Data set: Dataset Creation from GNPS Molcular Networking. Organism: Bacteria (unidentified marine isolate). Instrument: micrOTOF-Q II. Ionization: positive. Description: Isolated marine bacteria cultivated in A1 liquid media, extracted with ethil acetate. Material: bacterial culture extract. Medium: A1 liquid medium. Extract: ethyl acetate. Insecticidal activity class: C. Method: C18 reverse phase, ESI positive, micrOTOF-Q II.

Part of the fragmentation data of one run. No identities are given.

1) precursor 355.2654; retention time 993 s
Product m/z  norm. int.
=======================
     91.054          67
     96.082          40
     98.064          37
    104.060          39
    105.075          62
    106.080          33
    107.083         100
    109.062          46
    121.097          63
    123.075          37
    125.093          34
    133.105          33
    137.096          49
    233.098          35
    264.071          40
    264.186          35
    271.213          33
    273.190          39
    275.166          43
    282.173          40
    285.708          36
    290.137          35
    303.229          61
    313.220          39
    315.203          80
    324.173          35
    337.216          51
    353.193          46

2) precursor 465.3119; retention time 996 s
Product m/z  norm. int.
=======================
    105.069           4
    112.073           1
    119.087           3
    125.092           2
    169.082           3
    274.075           1
    279.094           1
    279.189           1
    283.031           1
    289.213           2
    297.115           1
    312.099           1
    325.135           1
    329.111           1
    353.248          17
    354.247           3
    359.168           1
    369.348           1
    371.255           3
    381.071           1
    397.310           4
    429.261           1
    433.252           1
    446.120           2
    462.744           1
    463.282           2
    463.382           3
    465.307         100

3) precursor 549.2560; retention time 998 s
Product m/z  norm. int.
=======================
     98.091          33
    109.087          27
    128.054          29
    161.093          30
    162.065          29
    263.212          29
    273.104          45
    275.209          63
    277.142          31
    281.150          28
    282.102          29
    287.132          30
    315.203          66
    319.110          47
    357.225          29
    359.209          47
    394.265          27
    415.331          37
    417.202          37
    426.094          37
    456.076          30
    482.457          45
    497.304          32
    529.233          27
    531.199          29
    534.255          30
    546.402          39
    547.323         100

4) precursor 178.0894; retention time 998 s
Product m/z  norm. int.
=======================
     52.048          10
     95.007          37
    103.055          11
    105.070         100
    106.072          61
    119.066          37
    120.052          45
    121.054          35
    133.093          21
    152.901           7

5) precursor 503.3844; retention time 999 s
Product m/z  norm. int.
=======================
    109.051           6
    110.053           4
    123.034           3
    127.070           3
    130.071           3
    143.068           3
    152.069           3
    270.271           3
    276.110           3
    297.159           3
    324.168           4
    326.122           3
    335.293           3
    336.333           3
    348.174           3
    352.087           4
    361.213           3
    365.292           3
    418.251           3
    421.192           3
    423.018           3
    435.319           4
    440.152           4
    454.268           3
    484.271           3
    491.287           3
    501.302          10
    503.380         100

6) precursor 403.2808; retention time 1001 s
Product m/z  norm. int.
=======================
     97.061          30
    105.065          48
    109.062          24
    121.064          16
    130.069          27
    257.132          24
    273.079          14
    288.092          14
    295.221          17
    297.223          15
    298.273          42
    299.279          29
    309.210          26
    317.205          18
    335.219          15
    342.208          16
    349.257          63
    351.259          17
    358.110          21
    367.253          95
    368.277          26
    369.251          21
    385.223          15
    386.119          22
    386.234          27
    387.114          16
    401.184          23
    403.277         100

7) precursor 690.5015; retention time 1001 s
Product m/z  norm. int.
=======================
     97.060          14
    133.085           9
    273.267           8
    285.206           8
    305.184          12
    307.215          19
    308.224          10
    326.119           9
    345.166           8
    365.249          36
    374.250           9
    402.195          11
    402.369           8
    405.268          10
    407.241          11
    415.222          10
    423.294          16
    424.290          13
    441.313          10
    452.196           9
    481.340          24
    482.340          11
    655.493           9
    673.482         100
    674.465          56
    675.465          16
    687.392          10
    688.348          21

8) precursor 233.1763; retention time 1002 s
Product m/z  norm. int.
=======================
     91.050          46
     92.050          38
    101.016          33
    105.071          93
    106.855          17
    107.080          31
    116.052          56
    119.028         100
    121.044          52
    139.050          42
    156.075          24
    189.126          41

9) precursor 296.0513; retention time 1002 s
Product m/z  norm. int.
=======================
     96.042           5
    104.051           5
    105.085           2
    110.074           5
    115.051          13
    116.056           6
    120.074           5
    122.989           6
    132.068          13
    134.888           1
    136.076           4
    137.124           6
    160.071           5
    250.023           5
    250.315           1
    261.188           6
    262.185           7
    264.099           6
    275.220           4
    276.207          13
    276.710           2
    277.173           3
    278.050          13
    278.331           2
    279.037           5
    279.186           5
    280.253           4
    296.050         100

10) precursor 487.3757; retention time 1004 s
Product m/z  norm. int.
=======================
    101.038           3
    105.070           4
    106.072           4
    109.095           6
    119.028           3
    121.060           5
    123.119           4
    130.060           5
    136.060          25
    137.063           2
    295.152           4
    296.110           3
    297.183           3
    314.134           4
    319.217           3
    329.138           3
    335.290           3
    342.111           4
    356.097           5
    367.159           6
    394.145           3
    410.227           3
    417.376           2
    433.238           3
    437.145           3
    452.251           3
    485.246          30
    487.372         100

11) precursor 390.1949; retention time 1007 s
Product m/z  norm. int.
=======================
     91.048          41
     95.081          19
    105.058          18
    109.095          24
    111.074          18
    112.039          93
    116.014          28
    117.056          18
    120.017          61
    120.993         100
    130.057          23
    138.021          54
    149.022          42
    207.133          19
    260.233          21
    267.200          19
    268.217          18
    290.139          19
    303.161          19
    314.092          19
    329.200          21
    330.106          21
    358.090          20
    360.136          18
    371.220          19
    375.239          21
    388.176          33
    388.311          29

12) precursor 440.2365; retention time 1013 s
Product m/z  norm. int.
=======================
     91.048           1
     92.051           1
    105.070           4
    107.079           2
    111.077           1
    117.056           1
    118.061           1
    119.083           1
    123.078           1
    131.081           1
    134.104           1
    145.099           1
    154.043           3
    156.038           2
    159.113           1
    267.172           1
    314.125           1
    371.175           1
    382.340           1
    396.300           1
    411.161           1
    421.291           1
    422.237           1
    424.297           1
    437.268           1
    437.935           1
    438.277           4
    440.236         100

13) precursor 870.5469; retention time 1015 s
Product m/z  norm. int.
=======================
    101.072          46
    266.149          48
    301.202          45
    310.135          53
    323.271          43
    326.163          47
    341.237          52
    342.209          55
    347.201          47
    359.181          59
    361.169          55
    387.236          48
    400.283          43
    401.224          48
    402.174          47
    423.029          49
    437.266          53
    453.318          44
    467.189          42
    468.148          69
    472.197          52
    483.117          46
    518.267          44
    529.164          54
    600.251          49
    673.387          43
    781.476          43
    855.474         100

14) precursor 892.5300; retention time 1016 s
Product m/z  norm. int.
=======================
    105.068          41
    107.083          51
    233.080          48
    272.261          43
    280.893          44
    297.269          65
    301.056          66
    365.218          81
    368.156          48
    371.259          46
    447.274          81
    463.137          59
    468.226          44
    477.212          50
    483.279          55
    486.208          41
    501.253          52
    527.152         100
    611.113          45
    643.299          51
    658.259          43
    686.290          44
    698.343          59
    707.367          46
    766.475          41
    860.502          45
    863.324          71
    890.680          44

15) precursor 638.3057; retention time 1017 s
Product m/z  norm. int.
=======================
    130.044          17
    145.072           9
    147.113           9
    277.130          15
    285.139           9
    327.150          19
    337.152           9
    344.192          10
    345.156         100
    363.171          15
    431.193          53
    432.210          11
    449.200          27
    450.210           9
    460.103          11
    499.202          10
    508.336           9
    517.218          15
    518.235          12
    535.224          17
    585.383           9
    604.231          10
    621.388          13
    622.363          14
    624.267          10
    636.308          14
    636.427          19
    638.309          26

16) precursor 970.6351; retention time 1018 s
Product m/z  norm. int.
=======================
    105.070          30
    253.148          36
    285.167          35
    288.182          33
    290.235          37
    298.221          56
    299.187          44
    300.197          38
    303.985          35
    381.122          34
    381.235          35
    414.313          30
    420.184          32
    445.282          80
    446.282          37
    448.264          42
    473.219          35
    532.354          52
    533.217          31
    539.150          50
    552.363          37
    560.355          35
    596.115          37
    616.375          46
    616.961          31
    824.940          33
    943.620          35
    970.627         100

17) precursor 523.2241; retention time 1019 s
Product m/z  norm. int.
=======================
     95.086          18
     99.042          24
    105.075          25
    120.061          17
    123.077          40
    136.037          93
    265.077         100
    270.082          21
    272.136          17
    273.185          18
    279.093          60
    283.090          52
    288.089          40
    294.130          18
    312.131          34
    334.104          23
    337.245          28
    368.082          18
    404.137          18
    412.282          86
    413.287          19
    420.172          28
    439.302          18
    448.295          18
    472.291          27
    490.331          18
    508.367          23
    521.206          21

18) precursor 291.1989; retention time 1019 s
Product m/z  norm. int.
=======================
     93.072           9
     97.019          10
     97.097          11
     97.990           9
    105.071          11
    106.069          10
    107.076           8
    113.982           9
    120.087           6
    121.057           8
    127.041           5
    135.018          10
    250.298           3
    271.173           8
    271.892           4
    272.836           4
    273.199         100
    274.106          14
    274.200          20
    275.210          36
    275.710           5
    276.781           5
    276.964           3
    277.043           2

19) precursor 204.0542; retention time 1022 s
Product m/z  norm. int.
=======================
     92.049          18
    103.050           6
    104.075           3
    105.064           6
    110.985           9
    115.051           2
    120.043         100
    121.045          10

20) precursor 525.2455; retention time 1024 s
Product m/z  norm. int.
=======================
     98.066          16
    104.039          17
    107.074          31
    133.091          24
    136.037         100
    265.090          30
    279.100          79
    280.105          21
    283.079          26
    288.088          35
    297.110          87
    298.094          34
    299.168          18
    302.133          17
    307.171          19
    375.229          16
    377.293          19
    381.191          20
    389.182          16
    420.174          20
    452.229          18
    470.210          25
    471.281          19
    491.250          29
    505.357          31
    522.379          19
    523.272          35
    523.389          37

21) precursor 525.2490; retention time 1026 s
Product m/z  norm. int.
=======================
    109.090          27
    127.083          17
    136.042          28
    137.060          15
    147.088          16
    163.052          17
    265.181          18
    266.082          16
    279.094         100
    280.134          22
    297.093          16
    301.200          15
    331.122          18
    343.214          24
    365.756          14
    391.206          14
    413.269          20
    418.166          15
    445.219          14
    473.243          15
    477.240          14
    505.374          25
    506.256          16
    508.250          27
    509.272          24
    522.310          24
    523.373          61
    525.251          88

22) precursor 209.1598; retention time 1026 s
Product m/z  norm. int.
=======================
     91.052          11
     94.065           7
     95.038           5
     98.055          12
    105.068           6
    106.072           8
    107.077          17
    110.069           5
    115.053         100
    123.130           8
    135.111           4
    139.041           5
    140.048          15
    142.065           5
    169.072           2

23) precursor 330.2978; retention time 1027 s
Product m/z  norm. int.
=======================
     91.056          16
     92.057           7
     93.064          13
     95.083          12
     97.033           8
    103.055           7
    105.071          14
    106.068           5
    107.078          27
    109.098           9
    117.069           5
    121.060          12
    123.119          14
    125.068          10
    127.073           6
    132.087           5
    147.089           7
    209.149           9
    261.193           6
    276.068           6
    278.227           6
    295.201           6
    311.089          24
    312.093           6
    313.179           7
    315.206          10
    328.150          17
    330.294         100

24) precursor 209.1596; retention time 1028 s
Product m/z  norm. int.
=======================
     95.079           7
     97.024           6
     98.053           9
     99.042           8
    105.066           5
    107.080          40
    108.087          11
    109.083           9
    111.100           8
    113.031          10
    114.869           4
    115.055         100
    116.040           9
    117.054           9
    122.025           2
    132.033           7
    133.098           6
    139.065          10
    139.989           4
    140.064          14
    141.072          11
    151.099           8
    163.147           6
    169.095           5
    191.068           9

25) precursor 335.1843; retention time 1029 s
Product m/z  norm. int.
=======================
    104.061           3
    105.054           4
    107.063           3
    109.070           4
    117.063           3
    119.068           2
    123.049           3
    125.093           3
    129.066           3
    131.073           3
    151.135           3
    156.072           3
    257.215           5
    261.156           4
    271.219           3
    275.215           8
    283.165           3
    289.229          21
    301.185           3
    303.092           3
    304.212           3
    315.222           4
    317.223          42
    318.238          12
    319.231           4
    333.094           4
    333.229           8
    335.183         100

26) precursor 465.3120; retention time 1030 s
Product m/z  norm. int.
=======================
    101.060           2
    105.058           3
    109.062           2
    115.095           2
    169.077           6
    219.042           2
    269.161           2
    281.089           2
    295.106           2
    311.219           2
    317.194           2
    324.118           2
    325.207           3
    334.032           2
    338.247           2
    351.209           2
    360.246           2
    375.080           2
    377.270           2
    387.244           3
    402.299           2
    415.320           2
    447.259           2
    448.195           2
    449.327           2
    463.318           3
    463.766           2
    465.308         100

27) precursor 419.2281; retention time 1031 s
Product m/z  norm. int.
=======================
     95.079          15
    101.057         100
    105.064          17
    107.094          15
    110.059          27
    111.076          13
    119.073          14
    126.988          13
    145.098          15
    149.013          13
    155.038          14
    259.104          15
    282.167          17
    287.065          12
    288.096          15
    289.225          11
    302.103          50
    302.999          14
    303.109          24
    304.107          14
    304.181          17
    321.145          29
    339.241          13
    368.234          15
    383.228          14
    401.149          34
    403.148          13
    417.278          32

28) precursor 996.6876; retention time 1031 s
Product m/z  norm. int.
=======================
    298.217          25
    326.240          11
    329.225           7
    332.196           5
    366.284           4
    374.236           9
    375.252           9
    411.290          14
    418.273           4
    439.306           5
    440.284           5
    441.208           5
    445.268          16
    446.286           6
    474.308           6
    487.316           5
    513.339           5
    558.362           8
    559.371           5
    602.436           5
    623.454           5
    672.463           5
    699.495           5
    700.500           5
    736.522           5
    770.517           9
    884.614           7
    996.689         100

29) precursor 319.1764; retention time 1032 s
Product m/z  norm. int.
=======================
     93.064          30
    105.067          44
    107.084          44
    109.103          28
    122.069          33
    145.092          39
    169.199          27
    259.080          28
    261.151          30
    271.190          34
    273.208          32
    274.116          55
    274.204          35
    275.212          40
    277.234          28
    278.089          30
    279.017          32
    283.188          35
    286.038          40
    288.168          30
    289.031          35
    289.220          85
    299.231          30
    301.104          38
    303.280          25
    317.138          91
    317.224          46
    317.338         100

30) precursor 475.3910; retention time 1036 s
Product m/z  norm. int.
=======================
     91.053           2
    105.065           4
    117.053           3
    124.073          11
    125.070           3
    257.141           3
    289.146           4
    323.171           3
    334.333           3
    335.221           3
    335.307           4
    353.188           2
    358.249           2
    366.330           2
    370.161           2
    403.243           3
    408.250           3
    413.330           2
    419.361           3
    420.277           2
    421.226           3
    434.333           3
    439.300           4
    441.296           3
    456.255           3
    459.198           2
    473.376          28
    475.390         100

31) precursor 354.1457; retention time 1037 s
Product m/z  norm. int.
=======================
    103.052           6
    105.060           8
    108.051           4
    109.095           4
    113.054           5
    119.071           5
    125.961           4
    131.120           4
    137.064           4
    182.070           5
    192.039           5
    255.070          22
    267.174          11
    271.191           4
    275.197           4
    276.216           4
    285.236           5
    293.175           4
    307.146           6
    308.139         100
    309.151          28
    312.155           4
    335.229           5
    336.181          10
    337.073           5
    338.224           5
    352.225           7
    354.148          41

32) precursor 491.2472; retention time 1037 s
Product m/z  norm. int.
=======================
     89.033          19
     91.050          31
     93.064          18
     99.055          27
    100.035          20
    105.123          21
    121.092          22
    154.063          22
    183.075          22
    267.104          25
    289.210          30
    293.066          21
    313.074          33
    319.056          23
    322.078          21
    329.214          20
    336.183          22
    354.124          26
    362.168          22
    367.753          21
    393.115          21
    437.233          22
    437.336          26
    455.456          19
    471.286          23
    475.224          28
    489.276          66
    489.392         100

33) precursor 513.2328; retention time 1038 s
Product m/z  norm. int.
=======================
    107.081           3
    291.249           3
    295.145           3
    297.164           2
    303.096           2
    308.145           5
    309.142           8
    310.133           3
    318.050           2
    323.138           3
    327.144           8
    347.171           3
    359.230           2
    367.143           3
    377.213           2
    395.171           3
    397.308           2
    409.178           4
    410.187           4
    413.195           4
    427.199           3
    429.200           3
    460.284           2
    475.274           3
    510.319           3
    511.188           3
    511.332           3
    513.233         100

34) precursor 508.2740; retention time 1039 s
Product m/z  norm. int.
=======================
     99.053          12
    101.058         100
    105.060          14
    120.079          18
    257.103          10
    264.125          12
    273.140          25
    286.152          11
    287.148          91
    288.148          23
    291.184          12
    301.171          25
    303.186          10
    305.161          51
    315.180          12
    319.168          21
    351.164          10
    373.175          28
    422.034          12
    426.290          11
    437.319          17
    449.247          16
    472.241          12
    473.363          13
    474.214          13
    475.278          12
    505.320          10
    506.308          21

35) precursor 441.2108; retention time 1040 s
Product m/z  norm. int.
=======================
    147.090           1
    323.147          11
    324.146           2
    325.187           1
    341.156          18
    342.159           3
    343.163           1
    397.258           1
    439.279           1
    441.209         100

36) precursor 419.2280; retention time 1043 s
Product m/z  norm. int.
=======================
    101.058         100
    102.067           8
    105.072           8
    109.060           5
    110.060          15
    115.073           9
    117.067           5
    121.060           9
    194.154           5
    267.166          11
    269.280           5
    273.206           5
    276.225           5
    295.203          14
    296.128           8
    302.105          28
    303.089           5
    307.235           7
    309.225           6
    327.662           6
    339.268           5
    365.283          23
    366.283           8
    382.231           5
    383.293          46
    384.295          15
    385.236           7
    401.311          12

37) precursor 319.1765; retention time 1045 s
Product m/z  norm. int.
=======================
    105.041          12
    109.093          13
    111.112          14
    120.072          10
    121.046          16
    123.068          11
    141.064           8
    193.949           7
    246.953          10
    260.108          13
    262.156           7
    274.075          14
    274.182          21
    275.082           6
    275.196           9
    288.086          23
    288.185           7
    288.818           7
    291.160           9
    299.146          11
    300.158          16
    300.302          11
    301.191          38
    304.027           8
    304.208          11
    309.149          11
    317.164          12
    317.326         100

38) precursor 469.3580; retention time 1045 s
Product m/z  norm. int.
=======================
     87.031           4
     94.013           9
     97.097           6
    101.051          10
    105.045         100
    107.063           8
    111.118          28
    112.118           5
    119.062          11
    121.046          16
    122.048          10
    123.054          40
    137.069          21
    138.076           3
    139.053           8
    147.090          19
    161.110          33
    165.104           4
    175.128           3
    177.105           4
    179.121          29
    180.123           5
    217.169           7
    235.187          57
    236.185          29
    309.152           4
    405.139           3
    452.306           3

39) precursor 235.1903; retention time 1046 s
Product m/z  norm. int.
=======================
     82.993           4
     91.029           7
     94.014         100
     98.091           6
    101.047          21
    103.028          10
    105.044          67
    107.065           5
    109.033           5
    111.002           3
    111.120          21
    119.065           5
    121.046          21
    122.045           6
    123.055          36
    127.063          11
    135.055           6
    137.071          11
    143.093           7
    147.124           5
    161.108          37
    165.120           5
    173.029           3
    175.118           6
    179.115          15
    200.073           5
    217.188           7
    219.169           7

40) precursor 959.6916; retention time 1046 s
Product m/z  norm. int.
=======================
    257.164          30
    258.167          14
    259.168           3
    298.191          12
    299.194           6
    491.338         100
    492.340          96
    493.343          24
    494.343           3
    529.337           3
    726.500           4
    727.504           4
    745.509           2

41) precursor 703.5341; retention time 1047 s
Product m/z  norm. int.
=======================
    235.193          12
    236.191           3
    469.357         100
    470.360          30
    471.361           4

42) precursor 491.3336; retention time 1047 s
Product m/z  norm. int.
=======================
    101.059          12
    103.050           5
    107.074           5
    119.092           5
    121.085           5
    122.039           5
    126.049           5
    257.162         100
    258.172          10
    270.166           6
    273.123           6
    297.164           5
    298.188          17
    313.076           5
    346.094           5
    347.212           5
    374.137           6
    375.092           6
    381.326           5
    386.271           6
    393.108           5
    406.139           5
    429.229           6
    455.311           9
    460.242           6
    473.240           5
    474.347           9
    489.309          14

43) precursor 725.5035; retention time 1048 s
Product m/z  norm. int.
=======================
    101.057           4
    235.182           3
    257.162          51
    258.163          13
    287.146           8
    288.143           2
    298.190          13
    299.178           3
    301.173           2
    305.163           4
    373.186           3
    387.197           5
    391.194           4
    405.213           3
    491.338         100
    492.340          30
    493.331           8
    723.475           2

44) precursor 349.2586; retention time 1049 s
Product m/z  norm. int.
=======================
     97.007          26
     98.098          20
    102.094          17
    105.060          25
    107.068          17
    109.098          25
    114.092          22
    115.081          28
    119.090          34
    127.037          18
    133.082          19
    151.103          20
    174.818          16
    231.833          16
    268.091          22
    274.097          19
    275.169          23
    287.208         100
    288.066          23
    288.224          19
    289.211          21
    303.127          16
    303.242          22
    318.083          21
    327.091          24
    333.176          33
    333.263          18
    347.237          67

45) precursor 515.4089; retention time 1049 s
Product m/z  norm. int.
=======================
    105.070           1
    120.057           1
    164.096           3
    279.143           3
    280.159           1
    281.167           1
    296.127           2
    309.127           3
    313.130           2
    323.133           1
    327.140           3
    335.295           1
    409.184           3
    413.184           2
    415.210           1
    427.197           2
    513.230          55
    515.404         100

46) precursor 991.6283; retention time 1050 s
Product m/z  norm. int.
=======================
    274.060           6
    285.119           9
    293.067           8
    293.167           9
    485.214           7
    491.354          10
    522.286          12
    523.272          13
    524.260          10
    525.272           8
    533.201           6
    540.287           8
    541.285          57
    542.291          42
    544.276           6
    564.308          31
    565.308          25
    566.296           7
    577.303           7
    706.910           7
    756.426          11
    757.453         100
    758.456          77
    759.444          29
    760.368           6
    761.411           7
    902.304           6
    983.998           7

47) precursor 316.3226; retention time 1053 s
Product m/z  norm. int.
=======================
     95.081           1
     96.080           1
    102.022           1
    105.057           2
    106.085           4
    107.042           1
    110.090           1
    122.067           1
    166.126           1
    264.264           2
    265.099           1
    265.246           2
    269.263           1
    270.283           3
    272.185           1
    273.191           1
    279.195           1
    282.278           8
    284.098           1
    298.141           2
    298.298           1
    299.235           1
    300.152           1
    300.287           6
    313.704           1
    314.224           2
    314.366           1
    316.321         100

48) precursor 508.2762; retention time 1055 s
Product m/z  norm. int.
=======================
    101.056         100
    102.064           3
    105.055           3
    169.083           7
    187.099           4
    273.130           5
    287.150          49
    288.152          10
    291.136           4
    305.162          30
    306.154           4
    355.176           3
    373.188          15
    374.184           4
    387.213           2
    391.196          13
    506.341           3

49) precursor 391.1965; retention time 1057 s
Product m/z  norm. int.
=======================
     86.061          45
     99.075          44
    101.045          53
    105.071          75
    111.076          47
    112.036          47
    117.082         100
    119.081          58
    121.028          45
    123.112          49
    126.107          53
    150.015          53
    251.088          48
    255.982          56
    282.092          62
    290.181          58
    314.208          83
    329.164          45
    335.161          58
    340.107          45
    356.288          82
    366.222          43
    369.036          51
    375.212          56
    375.352          43
    389.230          63
    389.320          43
    391.198          89

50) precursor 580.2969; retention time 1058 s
Product m/z  norm. int.
=======================
    101.056          74
    105.061          13
    121.099          12
    155.077          22
    273.132         100
    287.158          60
    291.155          40
    305.151          42
    341.158          31
    345.128          39
    347.235          85
    348.229          23
    349.217          15
    355.174          34
    359.170          92
    373.181          80
    374.189          30
    377.173          20
    391.199          97
    392.198          22
    442.212          13
    459.228          23
    477.225          85
    478.238          36
    563.266          16
    565.283          14
    577.330          17
    578.274          26

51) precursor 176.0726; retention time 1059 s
Product m/z  norm. int.
=======================
     99.013          32
    105.064         100
    118.063          22
    128.048          41
